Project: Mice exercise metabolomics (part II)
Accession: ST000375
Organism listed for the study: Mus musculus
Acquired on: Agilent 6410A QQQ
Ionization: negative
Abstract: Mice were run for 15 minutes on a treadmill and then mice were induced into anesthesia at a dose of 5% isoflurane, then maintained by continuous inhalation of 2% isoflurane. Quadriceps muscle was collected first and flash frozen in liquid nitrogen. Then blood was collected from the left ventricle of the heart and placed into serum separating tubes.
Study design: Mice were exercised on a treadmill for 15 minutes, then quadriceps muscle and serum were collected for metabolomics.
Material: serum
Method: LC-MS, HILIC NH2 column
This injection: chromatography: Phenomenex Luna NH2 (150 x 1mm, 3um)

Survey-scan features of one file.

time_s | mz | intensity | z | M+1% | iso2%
1456 | 136.944 | 4.4e3 | - | - | -
1456 | 176.049 | 2.3e3 | - | - | -
1457 | 172.963 | 3.0e4 | - | - | -
1457 | 154.953 | 1.7e4 | - | - | -
1457 | 364.897 | 2.8e3 | - | - | -
1457 | 257.933 | 2.5e3 | - | - | -
1459 | 314.909 | 2.9e3 | - | - | -
1459 | 338.902 | 2.2e3 | - | - | -
1460 | 288.918 | 5.5e3 | - | - | -
1462 | 336.903 | 9.6e3 | - | - | -
1462 | 234.930 | 3.7e3 | - | - | -
1463 | 312.915 | 5.6e3 | - | - | -
1465 | 330.923 | 4.1e3 | - | - | -
1468 | 207.072 | 8.9e3 | - | - | -
1468 | 255.235 | 2.9e3 | 1 | 24 | -
1470 | 257.929 | 2.5e3 | - | - | -
1471 | 176.049 | 2.0e3 | - | - | -
1474 | 258.925 | 9.9e3 | 1 | 24 | -
1474 | 173.962 | 3.8e3 | - | - | -
1474 | 249.041 | 2.0e3 | - | - | -
1476 | 474.846 | 2.3e3 | - | - | -
1476 | 332.920 | 2.1e3 | - | - | -
1477 | 119.035 | 3.0e3 | - | - | -
1478 | 172.962 | 3.0e4 | 1 | 10 | -
1479 | 337.903 | 2.6e3 | - | - | -
1480 | 255.241 | 3.1e3 | - | - | -
1480 | 335.907 | 2.4e3 | - | - | -
1482 | 172.966 | 3.1e4 | - | - | -
1482 | 207.077 | 8.4e3 | - | - | -
1482 | 234.930 | 3.6e3 | 1 | 14 | -
1483 | 210.941 | 6.0e3 | - | - | -
1485 | 440.880 | 2.1e3 | - | - | -
1487 | 174.961 | 3.1e3 | - | - | -
1488 | 286.916 | 1.2e4 | - | - | -
1490 | 288.914 | 6.0e3 | - | - | -
1490 | 247.046 | 5.2e3 | - | - | -
1491 | 175.049 | 1.6e4 | - | - | -
1491 | 207.075 | 9.3e3 | 1 | 18 | 12
1491 | 234.927 | 3.4e3 | - | - | -
1492 | 208.939 | 1.6e4 | 1 | 11 | -
1492 | 233.929 | 4.5e3 | - | - | -
1495 | 172.964 | 3.1e4 | - | - | -
1497 | 292.896 | 4.0e3 | - | - | -
1497 | 332.921 | 2.1e3 | - | - | -
1500 | 208.938 | 1.5e4 | - | - | -
1500 | 310.907 | 2.4e3 | - | - | -
1501 | 249.045 | 2.3e3 | - | - | -
1503 | 288.913 | 6.2e3 | - | - | -
1504 | 176.054 | 2.1e3 | - | - | -
1508 | 155.952 | 2.1e3 | - | - | -
1509 | 210.937 | 7.7e3 | - | - | -
1509 | 311.914 | 2.2e3 | - | - | -
1515 | 173.963 | 4.1e3 | - | - | -
1515 | 257.932 | 2.8e3 | - | - | -
1516 | 154.952 | 1.8e4 | - | - | -
1519 | 232.930 | 2.2e4 | - | - | -
1519 | 175.048 | 1.6e4 | - | - | -
1519 | 336.902 | 9.2e3 | - | - | -
1519 | 247.050 | 4.9e3 | - | - | -
1520 | 286.916 | 1.3e4 | - | - | -
1520 | 258.926 | 1.1e4 | - | - | -
1522 | 208.940 | 1.7e4 | - | - | -
1522 | 207.074 | 9.9e3 | - | - | -
1522 | 314.911 | 2.8e3 | 1 | 20 | -
1522 | 249.042 | 2.1e3 | - | - | -
1524 | 234.932 | 3.0e3 | - | - | -
1524 | 156.950 | 2.2e3 | - | - | -
1526 | 288.919 | 5.4e3 | - | - | -
1527 | 310.905 | 2.8e3 | - | - | -
1530 | 154.951 | 1.7e4 | - | - | -
1530 | 247.047 | 5.6e3 | - | - | -
1531 | 232.929 | 2.2e4 | - | - | -
1531 | 155.951 | 2.4e3 | - | - | -
1533 | 136.941 | 5.2e3 | 1 | 12 | -
1533 | 337.903 | 2.1e3 | - | - | -
1534 | 332.920 | 2.3e3 | - | - | -
1535 | 176.049 | 2.5e3 | - | - | -
1537 | 257.929 | 2.4e3 | - | - | -
1540 | 314.915 | 2.3e3 | - | - | -
1542 | 337.907 | 2.1e3 | - | - | -
1543 | 258.926 | 1.1e4 | - | - | -
1543 | 310.907 | 2.5e3 | - | - | -
1544 | 249.042 | 2.5e3 | - | - | -
1544 | 335.907 | 2.4e3 | - | - | -
1544 | 176.054 | 2.3e3 | - | - | -
1545 | 209.939 | 2.5e3 | - | - | -
1548 | 336.903 | 9.3e3 | 1 | 27 | -
1548 | 396.869 | 3.8e3 | - | - | -
1548 | 174.960 | 3.0e3 | - | - | -
1549 | 176.049 | 2.3e3 | - | - | -
1549 | 119.033 | 2.0e3 | - | - | -
1550 | 207.074 | 1.0e4 | - | - | -
1550 | 173.963 | 3.8e3 | - | - | -
1551 | 232.929 | 2.3e4 | - | - | -
1551 | 314.911 | 2.6e3 | 1 | 21 | -
1553 | 136.941 | 5.1e3 | - | - | -
1555 | 292.897 | 3.7e3 | - | - | -
1555 | 255.238 | 3.2e3 | 1 | 18 | -
1555 | 440.877 | 2.0e3 | - | - | -
1558 | 247.046 | 5.4e3 | - | - | -
